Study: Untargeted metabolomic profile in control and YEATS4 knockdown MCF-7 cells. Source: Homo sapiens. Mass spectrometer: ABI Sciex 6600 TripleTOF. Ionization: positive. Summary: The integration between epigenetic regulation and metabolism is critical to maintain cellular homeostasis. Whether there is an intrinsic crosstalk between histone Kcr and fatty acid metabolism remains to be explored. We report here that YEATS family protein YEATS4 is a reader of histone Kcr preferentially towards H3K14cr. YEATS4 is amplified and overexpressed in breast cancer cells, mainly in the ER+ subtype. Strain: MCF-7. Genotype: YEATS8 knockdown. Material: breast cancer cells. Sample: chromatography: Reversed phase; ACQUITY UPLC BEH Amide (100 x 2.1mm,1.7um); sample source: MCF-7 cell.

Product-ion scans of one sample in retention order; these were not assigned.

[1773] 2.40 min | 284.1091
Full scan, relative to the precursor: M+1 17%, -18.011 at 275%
73.0296[56]
136.0679[999]
148.0656[56]
211.0845[56]
266.0958[56]

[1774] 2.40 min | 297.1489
59.0520[250]
81.0725[500]
115.0236[250]
122.0800[749]
123.0821[749]
136.0679[749]
140.0790[500]
181.1139[999]
238.1134[749]
297.1493[500]

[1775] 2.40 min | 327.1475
77.0146[41]
81.0447[41]
98.9868[999]
123.0821[122]
124.0866[41]
131.0608[41]
153.0646[41]
196.1863[81]
214.0617[81]
215.0292[81]

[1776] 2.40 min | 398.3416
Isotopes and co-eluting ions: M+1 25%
60.0835[185]
85.0298[999]
144.1078[41]
219.2205[41]
237.2273[62]
339.2682[53]
398.3375[426]

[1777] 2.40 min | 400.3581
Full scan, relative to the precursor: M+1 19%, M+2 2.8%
60.0824[114]
85.0298[999]
144.1045[48]
239.2468[44]
341.2825[101]
400.3596[429]

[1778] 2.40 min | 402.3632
44.0502[73]
60.0824[73]
85.0323[999]
86.0331[183]
87.0359[110]
144.1045[73]
239.2490[73]
341.2799[183]
400.3680[813]
402.3642[406]

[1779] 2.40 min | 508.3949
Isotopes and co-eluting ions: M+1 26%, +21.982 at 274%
60.0824[44]
85.0272[44]
86.0983[44]
104.1102[89]
166.0674[44]
184.0745[44]
240.1084[111]
367.2970[44]
402.3671[66]
508.3996[999]

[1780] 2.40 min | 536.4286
104.1116[269]
147.0703[340]
184.0745[199]
221.0931[159]
223.0701[159]
281.0620[999]
415.0583[459]
503.1341[199]
508.3901[317]
536.4297[639]

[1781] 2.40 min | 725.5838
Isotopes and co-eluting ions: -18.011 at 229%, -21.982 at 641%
136.0450[160]
184.0821[320]
185.0826[160]
195.0620[160]
205.7789[160]
221.0826[160]
281.0525[480]
415.0497[320]
536.4362[640]
666.4937[999]

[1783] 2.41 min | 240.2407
57.0720[500]
69.0722[999]
72.0863[500]
73.0320[500]
85.1023[500]
95.0858[500]
96.0557[500]
98.9742[999]
107.1157[500]
108.0559[500]

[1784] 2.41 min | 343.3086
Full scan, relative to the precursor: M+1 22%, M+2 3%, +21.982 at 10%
183.1813[48]
240.2434[999]

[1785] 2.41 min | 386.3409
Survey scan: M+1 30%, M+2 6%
60.0802[72]
69.0699[72]
71.0875[72]
81.0725[72]
85.0311[999]
109.1059[72]
136.0646[72]
240.2391[514]
327.2668[143]
386.3401[218]

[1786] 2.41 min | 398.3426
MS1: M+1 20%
60.0813[106]
85.0311[999]
339.2656[63]
398.3431[314]

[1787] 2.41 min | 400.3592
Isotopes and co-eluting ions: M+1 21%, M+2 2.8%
60.0824[132]
85.0311[999]
239.2446[44]
341.2825[71]
400.3568[418]

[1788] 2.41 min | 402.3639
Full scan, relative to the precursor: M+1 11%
60.0824[164]
85.0311[932]
86.0344[160]
120.9677[75]
144.1062[75]
239.2468[75]
341.2825[142]
343.2793[100]
400.3596[999]
402.3586[306]

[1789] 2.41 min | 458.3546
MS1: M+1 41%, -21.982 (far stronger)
85.0311[200]
86.0983[400]
143.1714[200]
148.0946[200]
165.0367[200]
184.0821[999]
185.7945[200]
286.2574[799]
399.2861[999]
402.3727[400]

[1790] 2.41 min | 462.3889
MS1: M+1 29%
60.0813[53]
73.0476[35]
86.0983[139]
125.0057[158]
149.0539[35]
184.0783[425]
341.0307[71]
399.2777[35]
429.0956[35]
462.3836[999]

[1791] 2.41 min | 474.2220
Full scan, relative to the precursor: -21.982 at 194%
86.0970[73]
120.9738[73]
125.0041[73]
130.0652[73]
184.0821[147]
188.0772[147]
285.2501[367]
315.1223[147]
361.1336[749]
462.3927[999]

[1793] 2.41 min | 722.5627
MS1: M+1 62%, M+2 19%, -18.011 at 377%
86.0970[73]
109.8558[73]
114.8578[73]
141.0921[73]
176.0564[73]
184.0783[989]
496.3575[218]
508.3932[562]
563.4958[218]
722.5674[999]

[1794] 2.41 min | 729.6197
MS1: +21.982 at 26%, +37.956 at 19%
43.9505[42]
104.1160[42]
154.9254[42]
166.0656[83]
184.0802[999]
292.8672[42]
340.9243[42]
575.5157[83]
722.5787[125]
729.6110[409]

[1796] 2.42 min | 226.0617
43.0578[333]
47.9205[333]
59.0475[333]
69.0710[333]
75.9073[333]
79.0554[666]
95.0623[999]
99.0328[333]
175.0710[999]
208.0468[666]

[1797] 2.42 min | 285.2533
83.0879[666]
89.0652[666]
95.0884[333]
97.0097[333]
105.0125[333]
113.0290[333]
135.0696[333]
136.0694[999]
137.0646[999]
147.0854[333]

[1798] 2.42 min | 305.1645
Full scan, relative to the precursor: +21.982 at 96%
56.0499[128]
60.0801[64]
61.0096[128]
86.0982[256]
95.0843[64]
98.0590[128]
104.0541[999]
132.1052[128]
146.0628[192]
267.7693[128]

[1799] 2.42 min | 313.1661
91.0578[65]
103.0545[65]
120.0803[999]
136.0661[65]
166.0925[65]
265.1312[65]
295.1247[65]

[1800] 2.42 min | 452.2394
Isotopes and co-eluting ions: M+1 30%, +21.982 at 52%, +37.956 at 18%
61.0085[42]
89.0626[42]
104.0570[84]
120.0834[999]
136.0644[126]
146.0645[386]
174.0665[84]
279.1916[169]
280.2775[84]
452.2430[84]

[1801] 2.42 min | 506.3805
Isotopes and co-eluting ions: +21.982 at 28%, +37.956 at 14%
41.0088[83]
86.0969[166]
95.0870[166]
104.1101[249]
118.0546[83]
120.0819[83]
184.0761[166]
240.1081[249]
365.2818[166]
506.3823[999]

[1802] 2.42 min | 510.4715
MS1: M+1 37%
60.0812[70]
85.0309[351]
86.1047[70]
155.0162[70]
184.0818[351]
265.2524[141]
338.2873[141]
339.2987[648]
475.2971[281]
510.4670[999]

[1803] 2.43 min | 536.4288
73.0475[83]
104.1115[139]
147.0717[160]
184.0799[111]
223.0698[83]
281.0592[589]
341.0302[225]
415.0519[274]
503.1302[111]
536.4256[999]

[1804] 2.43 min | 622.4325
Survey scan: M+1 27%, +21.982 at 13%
125.0008[49]
184.0799[999]
221.0907[49]
281.0616[74]
536.4321[123]
622.4238[400]

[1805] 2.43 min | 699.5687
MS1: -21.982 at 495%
86.1021[143]
124.9977[143]
184.0799[999]
275.8157[143]
295.1223[143]
325.2001[143]
370.2922[143]
516.4986[285]
622.4133[571]
640.5191[428]

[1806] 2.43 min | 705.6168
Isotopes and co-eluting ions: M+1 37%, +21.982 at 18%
184.0799[999]
185.0862[57]
705.6144[202]

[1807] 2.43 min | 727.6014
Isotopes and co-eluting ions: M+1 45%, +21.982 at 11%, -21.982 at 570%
81.0522[31]
86.0969[93]
105.0082[31]
125.0087[31]
184.0761[529]
185.0862[62]
544.5151[93]
668.5187[220]
705.6069[371]
727.5994[999]

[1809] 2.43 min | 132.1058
41.0277[333]
43.0568[333]
44.0585[333]
53.0381[333]
54.0562[333]
58.0657[999]
62.9312[999]
69.0721[666]
77.0441[666]
117.0595[666]

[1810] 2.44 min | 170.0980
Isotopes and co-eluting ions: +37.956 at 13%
56.0519[180]
81.0471[43]
82.0548[107]
83.0623[560]
93.0465[307]
110.0737[999]

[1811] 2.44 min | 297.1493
81.0458[799]
83.0636[400]
93.0465[599]
110.0752[599]
117.0383[400]
122.0751[999]
123.0850[799]
124.0927[599]
136.0677[400]
238.1152[799]

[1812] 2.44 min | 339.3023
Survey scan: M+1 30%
55.0548[500]
57.0369[500]
66.9535[500]
67.0536[500]
67.9751[500]
69.0756[999]
81.0749[500]
83.0892[999]
104.0541[999]
120.0865[999]

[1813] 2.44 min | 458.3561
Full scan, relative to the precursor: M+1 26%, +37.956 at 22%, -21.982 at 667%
43.9029[200]
60.0812[400]
67.0559[200]
86.1008[400]
88.0482[200]
124.9866[200]
173.0334[400]
184.0875[400]
398.2695[400]
399.2827[999]

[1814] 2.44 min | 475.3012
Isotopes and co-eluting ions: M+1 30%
64.0072[333]
69.0686[333]
81.0724[666]
96.8547[333]
114.9721[333]
133.0324[666]
137.0070[666]
155.0144[999]
339.3012[666]
458.3603[666]

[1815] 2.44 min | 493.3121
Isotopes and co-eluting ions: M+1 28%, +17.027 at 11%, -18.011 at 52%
43.0587[47]
137.0021[93]
149.1395[93]
155.0126[571]
205.2064[93]
247.2531[93]
265.2661[233]
330.1685[93]
339.3012[999]
475.2939[186]

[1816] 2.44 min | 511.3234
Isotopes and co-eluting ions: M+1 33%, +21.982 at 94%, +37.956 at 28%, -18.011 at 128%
155.0126[86]
265.2661[62]
339.3012[999]
475.3032[46]

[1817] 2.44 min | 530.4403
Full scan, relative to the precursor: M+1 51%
42.9969[78]
81.0749[78]
122.0736[389]
123.0787[234]
149.0279[311]
339.3012[643]
408.3167[156]
471.3101[311]
511.4644[156]
530.4337[999]

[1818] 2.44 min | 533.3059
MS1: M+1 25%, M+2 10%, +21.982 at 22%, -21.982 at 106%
133.0923[65]
143.0215[65]
176.9990[98]
195.0106[475]
269.0471[98]
339.3090[98]
441.2583[98]
459.2634[98]
515.2982[98]
533.3053[999]

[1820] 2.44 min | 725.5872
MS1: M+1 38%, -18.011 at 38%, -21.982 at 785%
86.0982[31]
184.0799[682]
502.5187[31]
542.5164[31]
665.4226[31]
666.5034[295]
685.6029[46]
703.6146[246]
725.5877[999]

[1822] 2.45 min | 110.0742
42.0375[285]
43.0439[285]
56.0498[999]
58.8997[333]
63.0238[666]
66.0379[333]
81.0471[333]
82.0497[333]
83.0661[666]
93.0493[333]

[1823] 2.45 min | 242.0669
71.0838[44]
98.9754[44]
99.9804[66]
101.9503[66]
112.0539[44]
118.0683[66]
119.0798[66]
154.0448[999]

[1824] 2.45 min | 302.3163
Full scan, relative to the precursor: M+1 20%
44.0492[400]
50.0538[200]
67.0570[400]
81.0699[400]
136.0628[599]
154.0500[599]
166.0762[999]
167.0792[799]
266.2903[999]
284.3033[400]

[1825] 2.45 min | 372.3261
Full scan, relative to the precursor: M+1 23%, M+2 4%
60.0823[142]
85.0296[999]
313.2534[46]

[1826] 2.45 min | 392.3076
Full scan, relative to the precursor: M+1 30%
44.0511[810]
71.0826[162]
85.0322[964]
86.0982[324]
114.1373[162]
136.0660[486]
137.0596[324]
149.0245[486]
150.0367[648]
372.3312[999]

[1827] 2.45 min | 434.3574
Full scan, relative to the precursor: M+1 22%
60.0823[57]
86.0982[228]
125.0008[162]
166.0689[35]
184.0799[207]
434.3598[999]

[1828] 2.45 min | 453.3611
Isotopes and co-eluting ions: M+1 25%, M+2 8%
125.0039[55]
136.0644[73]
137.0695[55]
184.0856[55]
209.1672[55]
228.1676[55]
322.2618[132]
434.3569[999]
435.3474[484]
453.3643[584]

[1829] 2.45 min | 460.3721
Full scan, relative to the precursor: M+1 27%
45.0331[58]
77.0034[58]
98.0673[58]
125.0086[58]
136.0595[115]
184.0780[173]
375.1813[173]
435.3533[173]
453.3583[230]
460.3694[999]

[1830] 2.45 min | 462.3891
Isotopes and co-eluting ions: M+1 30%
60.0844[29]
73.0463[29]
86.0995[96]
125.0023[204]
136.0660[58]
147.0666[29]
184.0780[220]
341.0353[43]
460.3663[43]
462.3889[999]

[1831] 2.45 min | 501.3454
122.0720[999]
380.2780[182]
462.3889[295]

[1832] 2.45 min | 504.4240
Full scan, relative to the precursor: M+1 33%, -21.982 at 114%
81.0711[64]
85.0322[128]
93.0723[64]
122.0720[191]
135.8792[64]
136.0644[64]
182.8065[64]
313.2758[64]
380.2753[128]
504.4234[999]

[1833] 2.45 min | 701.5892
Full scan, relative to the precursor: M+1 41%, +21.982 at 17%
184.0799[999]
701.5881[224]

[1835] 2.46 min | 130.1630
41.0412[309]
43.0550[231]
51.0259[154]
57.0740[231]
77.0428[999]
83.0623[154]
84.0527[154]
88.1155[154]
103.0559[669]
128.0565[154]

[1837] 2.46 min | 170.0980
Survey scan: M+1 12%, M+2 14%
56.0498[66]
82.0522[66]
83.0623[567]
93.0465[360]
110.0737[999]

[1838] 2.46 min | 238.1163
103.0559[54]
110.0767[43]
120.0818[999]

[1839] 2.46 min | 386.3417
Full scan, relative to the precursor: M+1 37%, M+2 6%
60.0855[55]
85.0296[999]
95.0842[55]
120.0865[92]
136.0660[467]
144.1042[55]
327.2637[92]
386.3450[239]

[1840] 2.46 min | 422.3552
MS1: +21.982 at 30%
60.0866[49]
85.0296[196]
86.0995[147]
125.0023[196]
136.0693[147]
179.1181[147]
184.0837[196]
327.2764[98]
386.3477[98]
422.3531[999]

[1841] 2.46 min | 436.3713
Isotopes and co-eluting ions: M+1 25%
60.0823[44]
86.0982[171]
125.0008[278]
184.0799[223]
422.3531[14]
436.3714[999]

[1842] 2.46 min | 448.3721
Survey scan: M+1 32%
60.0812[76]
85.1009[51]
86.0982[127]
125.0039[181]
136.0628[51]
161.1365[51]
184.0761[214]
257.1576[51]
436.3714[860]
448.3659[999]

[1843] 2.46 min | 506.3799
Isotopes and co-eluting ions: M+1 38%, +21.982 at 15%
42.0266[39]
75.0660[39]
86.0956[78]
104.1072[194]
106.0534[39]
181.0323[78]
184.0799[78]
240.1145[78]
448.3689[323]
506.3822[999]

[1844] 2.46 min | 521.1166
136.0660[999]

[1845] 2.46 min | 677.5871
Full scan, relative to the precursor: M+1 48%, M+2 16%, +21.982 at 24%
136.0693[85]
184.0799[999]
677.5897[154]

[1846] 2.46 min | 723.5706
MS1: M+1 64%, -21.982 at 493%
45.0057[30]
86.0943[61]
135.9988[30]
142.8636[30]
146.9831[30]
184.0799[186]
540.4954[121]
664.4949[400]
677.5751[163]
723.5789[999]

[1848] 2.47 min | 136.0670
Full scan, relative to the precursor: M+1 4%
67.0317[54]
92.0285[183]
94.0429[73]
119.0400[999]
136.0677[381]

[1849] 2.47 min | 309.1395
92.0272[233]
94.0415[45]
119.0400[999]
136.0677[342]

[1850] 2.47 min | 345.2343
121.1097[71]
136.0660[999]
150.1245[71]
210.0849[371]
224.2088[215]
254.2026[71]
282.2006[71]
327.3324[71]

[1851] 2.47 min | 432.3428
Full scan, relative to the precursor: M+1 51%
43.0310[77]
54.9349[154]
60.0834[77]
69.0733[77]
71.0767[77]
86.1021[230]
125.0008[307]
136.0644[307]
184.0856[384]
432.3441[999]

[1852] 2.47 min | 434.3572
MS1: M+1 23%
60.0812[43]
86.0969[154]
125.0039[155]
166.0689[9]
184.0799[181]
434.3568[999]

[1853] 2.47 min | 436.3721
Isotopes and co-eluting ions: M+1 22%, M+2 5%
60.0812[56]
71.0755[13]
86.0995[231]
125.0039[197]
184.0818[166]
185.0804[16]
434.3598[286]
436.3684[999]

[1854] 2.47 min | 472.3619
60.0866[47]
85.0309[214]
86.0995[47]
91.0604[47]
93.0723[47]
107.0879[47]
125.0039[70]
184.0761[117]
436.3773[999]
472.3572[397]

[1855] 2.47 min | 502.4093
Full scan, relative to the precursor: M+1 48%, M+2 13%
85.0296[284]
95.0897[88]
121.1035[88]
123.0772[88]
148.8495[88]
161.1419[88]
313.2857[133]
443.2710[88]
472.3694[133]
502.4022[999]

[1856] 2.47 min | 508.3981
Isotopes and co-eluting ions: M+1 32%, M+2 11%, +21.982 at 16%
60.0801[16]
86.0956[48]
104.1086[200]
136.0742[16]
166.0635[24]
181.0360[41]
184.0799[32]
240.1080[67]
502.4242[32]
508.4019[999]

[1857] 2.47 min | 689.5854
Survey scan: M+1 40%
104.1129[56]
184.0780[999]
207.0081[56]
508.2720[56]
508.3924[675]
548.4969[83]
671.5853[56]
689.5939[184]

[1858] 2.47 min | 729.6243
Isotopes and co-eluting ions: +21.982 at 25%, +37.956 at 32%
184.0799[999]
729.6174[241]

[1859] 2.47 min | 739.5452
184.0837[484]
200.9208[71]
239.0508[71]
290.0931[71]
503.3161[143]
598.5177[214]
680.4645[357]
711.5998[143]
729.6288[357]
739.5359[999]

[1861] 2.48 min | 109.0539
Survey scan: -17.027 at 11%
41.9082[428]
42.0348[428]
42.9683[428]
46.9198[428]
48.9631[428]
54.0355[500]
81.0458[999]
82.0484[999]
94.0415[500]
109.0514[500]

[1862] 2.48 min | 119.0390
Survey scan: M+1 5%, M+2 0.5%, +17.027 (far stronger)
40.0203[145]
42.0366[217]
53.0156[145]
59.0508[145]
60.0474[145]
65.0140[999]
67.0317[217]
77.0145[145]
92.0299[548]
119.0384[570]

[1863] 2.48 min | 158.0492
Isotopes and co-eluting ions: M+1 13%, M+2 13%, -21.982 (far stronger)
72.0826[68]
77.0391[102]
98.9754[170]
103.0573[405]
128.0533[68]
130.0681[999]

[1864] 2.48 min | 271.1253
136.0660[999]

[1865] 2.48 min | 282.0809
73.0295[96]
83.0879[96]
130.0505[96]
136.0660[999]
147.0751[96]
150.0246[96]
152.0714[96]
158.0191[96]
191.0781[96]
210.0665[96]

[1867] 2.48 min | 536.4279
104.1115[190]
147.0683[140]
184.0722[84]
240.1145[112]
281.0638[598]
299.0730[112]
415.0546[213]
503.1237[112]
508.3986[630]
536.4319[999]

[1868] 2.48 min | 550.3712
75.9758[156]
85.0192[156]
122.9119[156]
136.0693[312]
184.0779[999]
221.0989[312]
407.9787[312]
416.1433[312]
536.4221[780]
550.3679[624]

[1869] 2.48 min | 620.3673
55.9667[55]
93.9529[55]
128.0580[55]
136.0644[999]
184.0798[273]
209.7549[55]
283.0795[55]
313.2757[55]
387.1133[109]
561.3217[109]

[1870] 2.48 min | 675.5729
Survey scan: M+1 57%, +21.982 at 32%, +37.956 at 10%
184.0779[999]
675.5681[99]

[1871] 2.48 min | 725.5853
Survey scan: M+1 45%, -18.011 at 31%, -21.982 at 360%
86.1034[17]
184.0779[85]
542.4967[80]
666.5069[353]
675.5790[31]
725.5914[999]

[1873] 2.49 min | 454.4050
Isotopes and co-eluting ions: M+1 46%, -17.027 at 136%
60.0833[131]
85.0309[552]
395.2378[73]
436.3596[158]
454.4062[999]

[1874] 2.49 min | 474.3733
67.0570[62]
72.0814[62]
81.0711[81]
85.0322[102]
95.0883[62]
133.1020[62]
136.0644[730]
147.1228[62]
454.4241[185]
474.3751[999]

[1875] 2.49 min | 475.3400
60.0823[12]
63.0695[12]
85.0296[30]
95.0856[12]
122.0720[12]
135.1185[12]
136.0660[98]
137.0695[18]
190.8819[12]
475.3459[999]

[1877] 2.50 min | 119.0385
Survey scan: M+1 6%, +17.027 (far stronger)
40.0213[72]
41.0403[72]
42.0394[144]
43.0311[72]
53.9984[144]
59.0530[360]
65.0164[999]
67.0307[216]
92.0301[848]
119.0417[905]

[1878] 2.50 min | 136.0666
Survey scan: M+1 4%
67.0307[64]
92.0274[205]
94.0430[86]
119.0402[999]
136.0663[415]

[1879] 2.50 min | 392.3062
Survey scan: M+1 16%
67.0319[52]
92.0260[230]
94.0417[48]
119.0402[999]
136.0663[345]

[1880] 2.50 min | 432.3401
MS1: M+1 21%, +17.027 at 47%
60.0835[86]
81.0738[30]
83.0855[30]
86.0984[407]
95.0885[45]
125.0026[173]
136.0679[45]
184.0783[432]
372.2425[45]
432.3391[999]

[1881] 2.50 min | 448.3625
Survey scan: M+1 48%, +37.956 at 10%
60.0835[334]
67.0537[245]
69.0699[153]
81.0751[153]
85.0298[999]
86.1010[153]
125.0026[153]
144.1028[153]
184.0764[327]
432.3419[191]

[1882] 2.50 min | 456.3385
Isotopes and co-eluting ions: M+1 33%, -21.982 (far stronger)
86.0984[129]
397.2640[999]
456.3354[225]

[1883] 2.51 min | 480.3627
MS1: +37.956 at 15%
60.0802[28]
86.0984[137]
104.1088[336]
125.0026[28]
136.0630[28]
181.0288[71]
184.0802[68]
240.1106[112]
397.2668[82]
480.3637[999]

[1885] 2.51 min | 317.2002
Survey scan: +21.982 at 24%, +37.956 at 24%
81.0751[171]
93.0765[171]
97.0182[171]
137.0467[257]
147.0839[885]
196.1765[999]
237.1451[342]
254.1672[571]
272.1894[342]
300.1756[257]

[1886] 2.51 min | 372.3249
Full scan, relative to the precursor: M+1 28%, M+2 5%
60.0824[78]
85.0298[999]
313.2515[62]
372.3292[192]

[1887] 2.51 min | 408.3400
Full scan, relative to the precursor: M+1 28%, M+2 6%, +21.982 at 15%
60.0824[98]
71.0733[20]
85.0298[68]
86.0984[381]
125.0026[407]
136.0663[42]
166.0674[39]
184.0783[364]
372.3319[20]
408.3401[999]

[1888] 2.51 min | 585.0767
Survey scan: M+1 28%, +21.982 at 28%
96.9255[142]
125.0042[107]
285.0009[142]
340.9892[472]
374.0423[107]
395.0682[142]
408.3430[923]
416.0696[310]
417.0506[999]
549.1070[665]

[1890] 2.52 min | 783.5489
184.0764[999]
666.5046[67]
685.5931[52]
703.6122[514]
723.5765[134]
725.5777[561]

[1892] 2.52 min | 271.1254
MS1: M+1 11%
119.0401[50]
136.0662[999]

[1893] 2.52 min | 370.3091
51.9882[41]
60.0824[166]
69.0734[41]
71.0946[41]
85.0310[999]
136.0646[408]
144.1061[124]
191.1852[124]
311.2299[166]
370.3061[271]

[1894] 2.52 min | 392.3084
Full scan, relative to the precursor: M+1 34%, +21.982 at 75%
42.0357[48]
44.0493[999]
58.9019[48]
81.0674[48]
83.0035[48]
84.0477[48]
85.0336[96]
98.9867[48]
136.0695[96]
149.0281[96]

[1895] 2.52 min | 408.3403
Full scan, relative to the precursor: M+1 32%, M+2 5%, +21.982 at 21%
60.0802[74]
86.0970[318]
98.9909[18]
125.0025[450]
136.0679[18]
166.0746[18]
184.0782[249]
408.3428[999]

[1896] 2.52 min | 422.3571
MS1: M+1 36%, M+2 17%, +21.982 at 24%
60.0834[39]
71.0721[26]
86.0983[222]
125.0041[296]
136.0597[26]
166.0637[39]
184.0763[355]
408.3484[268]
422.3595[999]

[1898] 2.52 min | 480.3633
85.0297[45]
86.0996[97]
104.1073[320]
125.0010[45]
181.0306[74]
184.0763[74]
240.1040[139]
421.2771[45]
428.3942[208]
480.3696[999]

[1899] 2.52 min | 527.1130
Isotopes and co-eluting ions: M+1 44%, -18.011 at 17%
44.0530[231]
104.1073[154]
136.0662[154]
211.0048[309]
214.8499[154]
223.0071[309]
283.0303[386]
355.0515[231]
395.0708[883]
480.3696[999]

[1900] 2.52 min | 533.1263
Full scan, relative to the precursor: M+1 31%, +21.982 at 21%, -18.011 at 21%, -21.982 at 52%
87.9824[60]
246.0439[45]
289.0484[999]

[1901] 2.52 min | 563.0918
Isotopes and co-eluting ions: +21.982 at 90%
87.9771[43]
150.9817[43]
211.0069[43]
223.0092[86]
263.0258[43]
283.0327[175]
289.0484[119]
319.0160[220]
395.0652[999]
527.1026[379]

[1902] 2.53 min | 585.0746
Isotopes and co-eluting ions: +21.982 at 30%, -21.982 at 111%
96.9226[128]
208.9460[128]
283.0303[128]
297.9905[192]
340.9890[256]
395.0764[410]
416.0580[449]
417.0475[999]
527.1123[192]
549.0936[976]

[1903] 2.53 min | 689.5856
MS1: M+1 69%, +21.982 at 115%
184.0801[999]
689.5912[143]

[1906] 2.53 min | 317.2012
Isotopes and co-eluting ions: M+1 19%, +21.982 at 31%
70.0298[102]
96.0116[72]
113.0381[999]
196.1784[140]
254.1671[157]
272.1800[61]

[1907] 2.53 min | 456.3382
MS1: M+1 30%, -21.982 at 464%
86.0996[119]
146.9850[42]
397.2639[999]
456.3412[169]

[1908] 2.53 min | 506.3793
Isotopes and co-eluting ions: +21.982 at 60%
60.0824[24]
71.0721[24]
86.0970[59]
104.1102[246]
181.0382[47]
184.0820[35]
240.1105[59]
397.2666[329]
456.3352[47]
506.3798[999]

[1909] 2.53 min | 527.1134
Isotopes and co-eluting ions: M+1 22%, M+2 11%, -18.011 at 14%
110.9781[114]
136.0679[170]
211.0171[170]
223.0092[227]
253.0235[114]
263.0190[227]
283.0350[414]
395.0680[659]
468.2829[170]
506.3829[999]
